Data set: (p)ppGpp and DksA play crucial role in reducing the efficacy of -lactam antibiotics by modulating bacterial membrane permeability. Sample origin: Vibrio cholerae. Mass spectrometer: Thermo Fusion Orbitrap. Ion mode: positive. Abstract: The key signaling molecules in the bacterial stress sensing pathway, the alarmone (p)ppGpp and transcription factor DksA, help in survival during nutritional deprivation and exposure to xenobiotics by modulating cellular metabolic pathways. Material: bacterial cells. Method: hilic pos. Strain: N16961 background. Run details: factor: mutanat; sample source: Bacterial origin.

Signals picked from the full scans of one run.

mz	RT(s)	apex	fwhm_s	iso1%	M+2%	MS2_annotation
621.474	443	1.7e5	11	-	-
390.994	443	1.6e5	14	-	-
911.008	443	1.6e5	9	-	-
736.970	443	1.6e5	9	-	-
498.469	443	1.5e5	12	-	-
852.966	443	1.5e5	12	-	-
907.983	443	1.4e5	7	-	-
878.961	443	1.4e5	9	-	-
765.989	443	1.4e5	9	-	-
896.002	443	1.3e5	7	-	-
785.480	443	1.2e5	9	-	-
326.957	443	1.2e5	16	-	-
773.499	443	1.2e5	9	48	-
806.991	443	1.2e5	7	-	-
713.007	443	1.1e5	7	-	-
672.005	443	1.0e5	7	-	-
795.011	443	1.0e5	7	-	-
720.517	443	9.7e4	7	-	-
674.456	443	9.6e4	12	-	-
826.482	443	9.5e4	9	-	-
960.965	443	9.3e4	9	-	-
761.519	443	9.1e4	7	-	-
612.985	445	3.1e5	14	18	-
694.988	445	2.1e5	12	-	-
616.978	445	1.8e5	5	-	-
283.224	445	1.7e5	21	19	-
534.975	445	1.7e5	11	-	-
575.977	445	1.7e5	11	-	-
710.962	445	1.2e5	9	-	-
246.951	445	1.2e5	14	-	-
657.979	445	1.2e5	7	-	-
776.991	445	1.1e5	9	-	-
698.981	445	9.8e4	7	44	-
628.959	445	9.2e4	14	-	-
284.972	446	3.5e6	18	6	7
366.975	446	1.7e6	18	8	-
448.978	446	1.1e6	18	11	6
530.982	446	6.2e5	16	14	-
546.956	446	2.0e5	14	-	-
636.946	446	1.6e5	16	-	-
718.949	446	1.4e5	14	-	-
587.957	446	1.4e5	12	-	-
434.963	446	1.0e5	9	-	-
505.955	446	9.3e4	12	-	-
242.962	448	3.9e5	9	-	-
300.946	448	1.5e5	7	-	-
266.923	448	1.4e5	7	-	-
144.928	450	7.2e5	11	-	-
234.918	450	3.0e5	7	-	-
168.946	450	1.8e5	7	-	-
274.910	450	1.6e5	5	-	-
218.943	450	1.3e5	11	-	-
250.892	452	1.4e5	7	-	-
78.956	452	1.0e5	14	-	-
136.940	453	1.2e5	39	-	-
160.901	459	2.1e5	50	-	-
72.081	482	9.5e4	151	-	-
147.113	512	1.9e5	12	7	-
175.119	515	1.4e5	14	8	-	Arginine, C6H14N4O2 [M+H]+
112.896	595	1.8e5	500	-	-
176.875	638	1.6e5	507	-	-
80.050	643	1.5e5	522	-	-	C5H6N+
157.170	652	1.8e5	39	-	-
121.086	823	9.2e4	520	-	-
135.102	830	1.3e5	520	-	-
140.002	869	9.9e4	703	6	-
114.092	938	7.8e5	520	-	-	C6H12NO+
419.316	1023	1.1e5	740	-	-	C26H43O4+
464.143	1076	2.6e5	291	24	3
445.120	1076	1.0e5	272	-	-
462.147	1083	1.2e6	293	-	-
139.112	1096	1.1e5	326	-	-	Isophorone, C9H14O [M+H]+
463.146	1099	3.8e5	287	-	-
304.248	1108	1.0e5	369	-	-	C16H30O4 [M+NH4]+
526.431	1176	1.6e5	9	29	-
570.458	1176	1.6e5	9	24	-	C29H64NO9+
614.484	1176	1.1e5	9	29	-
512.416	1176	9.3e4	9	32	-	C26H58NO8+
658.510	1176	9.1e4	9	30	-
279.159	1177	3.5e5	11	17	-
482.405	1177	1.5e5	9	28	-	C25H56NO7+
149.023	1177	1.4e5	12	11	-	C8H5O3+
438.379	1177	1.2e5	9	27	-
317.115	1177	1.0e5	9	21	-
297.058	1181	4.1e5	11	10	18
391.284	1181	1.3e5	12	21	-
116.053	1181	1.3e5	11	-	-
371.316	1183	1.3e5	12	22	-	Di(2-ethylhexyl) adipate, C22H42O4 [M+H]+
174.160	1188	9.9e4	170	-	-	C8H20N3O+
680.480	1197	2.1e5	21	48	13
532.440	1199	2.5e5	21	33	6
553.369	1199	1.8e5	21	34	10
176.875	1201	1.6e5	300	-	-
242.284	1218	1.4e6	9	16	1	Tetrabutylammonium, C16H36N [M]+
